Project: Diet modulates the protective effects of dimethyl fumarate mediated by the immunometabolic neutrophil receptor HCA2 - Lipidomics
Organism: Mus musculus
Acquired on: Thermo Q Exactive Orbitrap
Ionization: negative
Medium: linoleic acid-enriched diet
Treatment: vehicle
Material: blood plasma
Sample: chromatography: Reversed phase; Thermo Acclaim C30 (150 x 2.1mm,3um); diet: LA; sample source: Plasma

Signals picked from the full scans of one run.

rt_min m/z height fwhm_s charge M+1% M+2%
6.55 636.462 4.5e4 16 - - -
6.55 546.393 3.3e4 10 - - -
6.59 588.899 1.4e5 59 - - -
6.59 578.420 1.1e5 18 1 26 -
6.59 1009.451 8.4e4 11 1 40 -
6.59 656.886 7.9e4 55 - - -
6.59 941.464 7.6e4 11 1 66 -
6.59 1077.438 5.6e4 11 - - -
6.59 632.925 4.8e4 18 - - -
6.59 316.948 4.3e4 50 - - -
6.59 792.861 3.8e4 21 - - -
6.59 706.504 3.6e4 18 - - -
6.59 518.370 3.5e4 10 - - -
6.64 805.489 9.2e5 13 1 43 14
6.64 688.538 8.0e5 11 1 47 10
6.64 734.544 6.2e5 11 - - -
6.64 761.547 5.5e5 13 1 30 11
6.64 724.515 2.5e5 11 1 51 34
6.64 701.525 1.6e5 13 1 48 -
6.64 873.477 1.5e5 16 1 39 18
6.64 802.531 1.2e5 11 - - -
6.64 638.442 1.2e5 16 1 42 -
6.64 829.534 9.6e4 13 1 49 -
6.64 867.520 9.2e4 13 1 61 -
6.64 793.504 9.2e4 13 1 35 -
6.64 872.547 9.0e4 16 1 43 -
6.64 778.570 8.2e4 11 - - -
6.64 816.578 7.5e4 11 - - -
6.64 778.532 6.3e4 11 - - -
6.64 897.522 6.0e4 13 - - -
6.64 965.510 5.7e4 11 - - -
6.64 452.923 5.0e4 50 - - -
6.64 1190.760 3.4e4 13 - - -
6.68 884.536 9.7e4 20 - - -
6.68 691.458 8.7e4 10 - - -
6.68 520.378 7.1e4 11 - - -
6.68 794.553 4.5e4 10 - - -
6.68 860.530 3.4e4 10 - - -
6.73 1305.754 4.5e5 12 1 68 23
6.73 1259.749 1.4e5 10 1 70 -
